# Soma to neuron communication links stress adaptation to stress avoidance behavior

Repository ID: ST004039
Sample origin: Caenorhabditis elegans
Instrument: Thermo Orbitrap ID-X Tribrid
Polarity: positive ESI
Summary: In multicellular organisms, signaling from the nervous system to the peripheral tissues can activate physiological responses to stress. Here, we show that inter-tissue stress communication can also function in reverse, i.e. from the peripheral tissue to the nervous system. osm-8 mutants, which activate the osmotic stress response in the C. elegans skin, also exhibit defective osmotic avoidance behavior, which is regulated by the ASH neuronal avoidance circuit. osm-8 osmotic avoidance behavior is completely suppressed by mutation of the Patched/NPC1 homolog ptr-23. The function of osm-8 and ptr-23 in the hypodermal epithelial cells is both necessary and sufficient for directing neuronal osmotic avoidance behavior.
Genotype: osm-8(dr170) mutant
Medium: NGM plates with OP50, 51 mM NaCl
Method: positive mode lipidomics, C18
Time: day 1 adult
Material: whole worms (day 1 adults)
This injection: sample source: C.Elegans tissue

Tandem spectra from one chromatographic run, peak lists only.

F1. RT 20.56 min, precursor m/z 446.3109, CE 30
88.1118 999
102.1277 368
78.2386 87
72.3990 83

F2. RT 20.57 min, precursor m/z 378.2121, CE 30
88.1122 999
60.0773 407
100.9011 376
305.6817 372
99.0447 346

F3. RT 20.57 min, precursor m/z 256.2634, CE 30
256.2635 999
194.0093 160

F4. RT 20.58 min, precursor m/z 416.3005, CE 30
88.1117 999
102.1279 540
74.1012 175
355.7870 171

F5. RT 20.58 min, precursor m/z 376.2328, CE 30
88.1119 999
93.9094 170
71.9457 155
70.9992 153

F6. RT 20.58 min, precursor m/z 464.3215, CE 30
74.0963 999
88.1118 474
102.1278 190
357.7384 80

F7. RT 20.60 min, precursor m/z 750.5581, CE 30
88.1119 999

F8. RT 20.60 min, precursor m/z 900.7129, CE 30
900.7131 999
855.7882 161
452.4424 149
214.5220 144

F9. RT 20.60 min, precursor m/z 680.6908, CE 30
88.1118 999
607.3843 896
570.8321 588

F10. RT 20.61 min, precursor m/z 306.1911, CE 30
69.6374 999
293.1203 997
55.3631 932
80.4180 919

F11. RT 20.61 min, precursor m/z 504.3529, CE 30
88.1118 999
102.1276 536
77.5499 133
215.7002 122
109.3008 121
57.2553 118
268.4216 118
215.4494 107

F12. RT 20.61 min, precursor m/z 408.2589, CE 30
88.1123 999
195.1231 808
165.0803 656
102.1276 627
89.0600 534

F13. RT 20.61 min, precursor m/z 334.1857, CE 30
88.1119 999
97.0645 658
141.8180 642
137.0943 626

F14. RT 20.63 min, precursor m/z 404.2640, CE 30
88.1119 999
102.1275 270
111.3949 129
91.4117 126
90.3307 125

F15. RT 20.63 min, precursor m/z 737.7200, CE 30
103.2687 999
280.1197 927
579.5920 844
727.8481 812

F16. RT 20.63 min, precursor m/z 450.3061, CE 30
88.1118 999
60.0809 157
159.5050 141
103.7422 136
379.4577 127

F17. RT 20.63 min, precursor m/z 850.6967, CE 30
850.7006 999
171.1407 237
158.0727 233
195.9958 215

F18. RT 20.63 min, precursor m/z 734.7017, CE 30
88.1120 999
386.2148 936

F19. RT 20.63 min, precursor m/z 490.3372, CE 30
88.1118 999
102.1278 278
116.9010 105
185.3903 105
128.4209 102
131.5930 91
372.6453 89
162.4409 85

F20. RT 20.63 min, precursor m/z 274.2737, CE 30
274.2730 999
109.0193 142
118.8806 114
123.9902 109
142.0415 109

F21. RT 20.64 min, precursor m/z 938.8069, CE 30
202.4393 999

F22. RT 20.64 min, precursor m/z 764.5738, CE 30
102.1275 999
88.1122 78

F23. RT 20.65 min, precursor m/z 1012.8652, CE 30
310.3103 999
606.5908 902
605.5914 798
592.5737 788
324.3279 602
325.3313 368
505.1768 361
311.3159 320
616.9104 314
182.1973 307

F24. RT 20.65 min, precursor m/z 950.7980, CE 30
628.5373 999
109.1009 826
135.1174 594
229.9419 583
667.6885 564

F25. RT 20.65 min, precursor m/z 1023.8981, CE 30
194.0117 999
430.7744 992
1011.5812 913
714.2062 888

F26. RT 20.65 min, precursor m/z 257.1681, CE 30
257.1673 999
175.0896 165
141.1357 124
106.9656 122
81.9260 117

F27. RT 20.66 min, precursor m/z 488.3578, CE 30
88.1119 999
102.1278 375
74.0963 187
106.0803 134

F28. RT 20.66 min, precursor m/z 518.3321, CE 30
88.1121 999
102.1277 556
96.7366 177

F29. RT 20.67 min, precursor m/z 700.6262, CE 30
143.0159 999
158.5250 158
74.5573 134
85.9008 125
80.9225 118

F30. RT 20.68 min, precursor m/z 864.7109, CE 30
864.7115 999
102.1276 69
577.5262 67
181.9030 46

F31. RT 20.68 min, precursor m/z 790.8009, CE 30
88.1121 999
102.1277 977
133.0860 699
379.0852 364
176.8027 326
163.0218 298
469.9653 294

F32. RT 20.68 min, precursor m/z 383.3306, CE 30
383.3296 999
247.2416 176
102.1278 134
122.0339 121
88.1121 119
67.9157 116
98.0724 113
379.2521 104

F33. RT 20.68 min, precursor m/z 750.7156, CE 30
88.1119 999

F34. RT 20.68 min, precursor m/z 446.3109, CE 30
88.1117 999
102.1277 514
291.8530 130
140.1364 130

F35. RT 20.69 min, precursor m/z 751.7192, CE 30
88.1119 999
89.1153 145
464.4763 56
248.8719 54
413.7310 53
340.3203 46
526.4248 46
649.4925 46
275.1328 42

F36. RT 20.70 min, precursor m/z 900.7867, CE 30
578.5153 999
577.5127 907
423.4857 900
95.0858 895
619.9846 839
194.8173 828
109.1011 680

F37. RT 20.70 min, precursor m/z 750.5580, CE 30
88.1119 999

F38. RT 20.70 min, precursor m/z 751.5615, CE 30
88.1119 999
89.1150 67
297.0528 42

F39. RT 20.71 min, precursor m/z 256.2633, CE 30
256.2632 999
194.0094 112
98.1200 91
139.9442 75

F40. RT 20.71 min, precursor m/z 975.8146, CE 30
210.8455 999
135.3324 975
102.1273 974

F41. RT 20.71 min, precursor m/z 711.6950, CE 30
88.1125 999
480.9307 835
416.4453 795
276.6950 706

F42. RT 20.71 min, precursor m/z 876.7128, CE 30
876.7160 999
576.5037 538
575.5026 524
604.5330 447
95.0857 352
603.5341 338
577.5079 337
524.7589 312
123.1168 278
451.4767 260

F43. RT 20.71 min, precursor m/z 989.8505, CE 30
368.3520 999
340.3210 895
983.5056 235
605.1854 213
221.2346 209
228.9697 202
153.1019 198

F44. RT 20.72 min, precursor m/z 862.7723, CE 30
111.0442 999
95.0493 746
462.6840 665
100.0247 642
247.9149 639
393.2195 636
329.0909 630
316.2711 627
95.0852 613
241.8479 609

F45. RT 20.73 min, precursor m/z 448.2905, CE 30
88.1119 999
102.1274 238
209.7994 105
121.9009 104

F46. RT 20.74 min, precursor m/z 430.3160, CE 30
88.1120 999
102.1277 737
199.5545 182
302.8449 180
70.2361 169

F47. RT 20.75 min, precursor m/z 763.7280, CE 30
102.1274 999
98.2169 43
163.2559 42
183.7928 41

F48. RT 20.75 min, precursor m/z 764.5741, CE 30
102.1275 999

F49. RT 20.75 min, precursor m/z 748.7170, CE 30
111.1169 999
97.1018 575
426.6620 404
336.8885 388
203.2061 373
134.1785 353
485.8521 348
137.1311 333
343.7592 329

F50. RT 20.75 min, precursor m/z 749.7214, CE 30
88.1119 999
83.0850 49
219.9116 47
284.2745 45
78.9221 44
96.0229 41

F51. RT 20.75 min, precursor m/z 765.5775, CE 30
102.1275 999
103.1312 94
88.1117 43

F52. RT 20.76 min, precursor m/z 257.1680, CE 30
257.1683 999
182.0158 113
225.9389 112

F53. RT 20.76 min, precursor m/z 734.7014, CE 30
403.0778 999
101.0795 964
658.8931 906
85.7157 892
98.5081 817
94.5674 804

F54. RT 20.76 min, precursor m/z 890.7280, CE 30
890.7271 999
102.1272 158
211.7962 92
822.4921 91
444.6642 83

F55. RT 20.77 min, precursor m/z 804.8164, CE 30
102.1275 999
184.0730 75
395.1899 62
515.9402 61

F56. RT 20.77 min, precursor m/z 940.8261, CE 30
640.0936 999
382.8260 907
143.7869 892

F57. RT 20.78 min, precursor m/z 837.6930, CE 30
548.4788 999
565.5073 848
837.7002 826
537.4835 734
566.5133 696
570.4570 689
598.5020 502
95.0854 499
109.1009 482
578.5164 453

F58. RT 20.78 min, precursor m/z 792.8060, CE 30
88.1118 999
89.1149 55
326.5781 49
110.5615 47
377.8205 47
118.1744 46
260.6831 45
205.5859 40

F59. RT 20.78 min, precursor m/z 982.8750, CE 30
103.1309 999
400.7046 879
138.0986 859
867.4445 856
192.0027 796

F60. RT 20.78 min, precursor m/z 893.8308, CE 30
102.1275 999
103.1308 112
287.2360 78
285.2213 70

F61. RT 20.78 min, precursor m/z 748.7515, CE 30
448.1874 999
88.1121 904

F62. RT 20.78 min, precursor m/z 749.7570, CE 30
88.1119 999
295.1645 51
140.3753 44
83.1914 43
208.9386 41

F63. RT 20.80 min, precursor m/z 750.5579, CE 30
88.1119 999

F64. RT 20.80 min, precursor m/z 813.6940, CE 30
813.6937 999
571.4695 154
549.4893 112
523.4789 82
95.0858 51
730.4503 45

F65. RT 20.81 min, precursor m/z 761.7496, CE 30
89.0597 999
501.9469 685
161.1146 670
151.5602 661

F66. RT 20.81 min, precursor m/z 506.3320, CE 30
88.1117 999
102.1276 355
297.2298 119
140.8721 110

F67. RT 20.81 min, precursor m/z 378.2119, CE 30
88.1120 999
374.4199 332
232.8399 320
78.9218 302

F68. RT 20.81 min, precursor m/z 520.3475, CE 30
88.1121 999
102.1277 633
223.2931 147
230.5488 142
275.6662 141
79.8735 140
122.2919 131

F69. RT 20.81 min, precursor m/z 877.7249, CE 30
877.7247 999
609.4809 87
575.5020 55
310.1081 44
443.2161 42
226.1991 41
232.8742 40
290.9763 39
443.6982 38

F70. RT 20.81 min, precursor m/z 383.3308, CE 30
383.3279 999
102.7904 197
217.2997 180
110.3997 175
270.4148 170
84.4444 169
130.5371 167
50.2835 161
111.0173 161
78.2629 150

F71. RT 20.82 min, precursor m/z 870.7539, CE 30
870.7598 999
250.2535 985
204.9313 582
95.0854 570
100.8993 553

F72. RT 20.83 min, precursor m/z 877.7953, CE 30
609.4791 999
587.4991 598
597.4866 462
538.1060 230
217.9732 226
581.4564 225
742.8306 217
95.0851 208
522.1428 204
442.8578 190

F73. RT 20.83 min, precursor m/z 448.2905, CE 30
88.1117 999
102.1277 248
264.8143 125
362.0123 119

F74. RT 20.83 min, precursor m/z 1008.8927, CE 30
607.1631 999
108.8207 880

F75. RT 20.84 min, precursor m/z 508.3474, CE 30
88.1117 999
54.9504 201
56.9774 162
466.8493 162
259.2809 148

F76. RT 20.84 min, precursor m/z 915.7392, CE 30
915.7333 999
111.0638 101
127.4900 101
104.0776 90

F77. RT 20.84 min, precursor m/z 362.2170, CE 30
88.1120 999
96.5203 306
92.6426 287
151.2312 284
55.0597 264
182.4167 258
113.4628 245
50.3800 224

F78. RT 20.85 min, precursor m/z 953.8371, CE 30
163.0147 999
275.9623 832

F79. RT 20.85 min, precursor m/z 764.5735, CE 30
102.1275 999

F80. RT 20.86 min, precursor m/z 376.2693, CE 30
88.1120 999
103.4220 230
78.3423 217
53.2362 198
272.5488 196
142.7556 192
50.1861 183

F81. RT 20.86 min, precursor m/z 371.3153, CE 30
129.0549 999
88.1119 859
60.1820 374
273.4208 360
295.8260 359
69.2615 351

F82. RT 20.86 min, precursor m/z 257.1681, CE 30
257.1671 999
67.6430 121
77.8372 103

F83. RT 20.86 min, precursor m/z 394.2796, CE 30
88.1114 999
195.1231 553
89.0595 271
133.0851 265
136.1375 194

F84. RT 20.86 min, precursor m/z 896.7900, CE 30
111.0440 999
577.5181 625
239.2372 622
131.0849 420
294.1727 398
145.1015 396
886.1082 388
368.6619 368
171.8767 357

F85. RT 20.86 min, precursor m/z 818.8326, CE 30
550.4921 999
467.3051 808
95.0851 680
121.1011 632
167.1067 561

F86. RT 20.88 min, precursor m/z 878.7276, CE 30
878.7288 999
610.4972 250
283.2964 214
729.5674 171
820.9166 165

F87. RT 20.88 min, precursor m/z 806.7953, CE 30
88.1120 999
395.9752 396
140.3061 378
99.6745 371

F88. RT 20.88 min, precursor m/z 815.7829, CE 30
556.5307 999
523.4717 324
423.0041 176
237.9207 172

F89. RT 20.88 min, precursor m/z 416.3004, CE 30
88.1121 999
102.1274 733
80.9746 379
238.1473 360
61.9598 306

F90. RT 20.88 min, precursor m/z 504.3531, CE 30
88.1119 999
102.1275 526
421.5129 156
88.1178 155

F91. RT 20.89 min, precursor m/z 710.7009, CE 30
565.7885 999
88.1120 960
145.0701 867
694.2855 743

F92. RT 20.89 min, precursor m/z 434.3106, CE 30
88.1120 999
102.1277 245
215.9689 244
360.4350 192

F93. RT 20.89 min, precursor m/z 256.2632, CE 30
256.2631 999
194.0093 187
218.9621 110
116.1096 99

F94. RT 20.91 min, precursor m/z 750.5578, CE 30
88.1119 999

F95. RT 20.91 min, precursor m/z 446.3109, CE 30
88.1118 999
102.1278 832
71.9222 187
70.4510 165
94.4495 160
118.6400 159
129.4309 146

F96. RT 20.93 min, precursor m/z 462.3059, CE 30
88.1118 999
102.1277 562
449.7554 162
254.0302 147

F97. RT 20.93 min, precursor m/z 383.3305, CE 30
383.3293 999
88.1122 208
316.9640 206
62.9078 177
298.9056 164
110.8453 162

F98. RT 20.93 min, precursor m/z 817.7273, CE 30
549.4893 999
95.0855 744
184.0734 619
575.5001 586
239.1816 442
542.7369 438
635.4196 420
186.1001 350

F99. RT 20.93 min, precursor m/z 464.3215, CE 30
74.0963 999
88.1119 469
102.1277 213
87.8744 139

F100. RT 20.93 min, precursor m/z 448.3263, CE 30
88.1120 999
102.1274 340
331.3571 168
178.6527 156
92.6580 140
154.7088 136
50.4221 128
74.1137 125
81.3305 122
206.6514 120
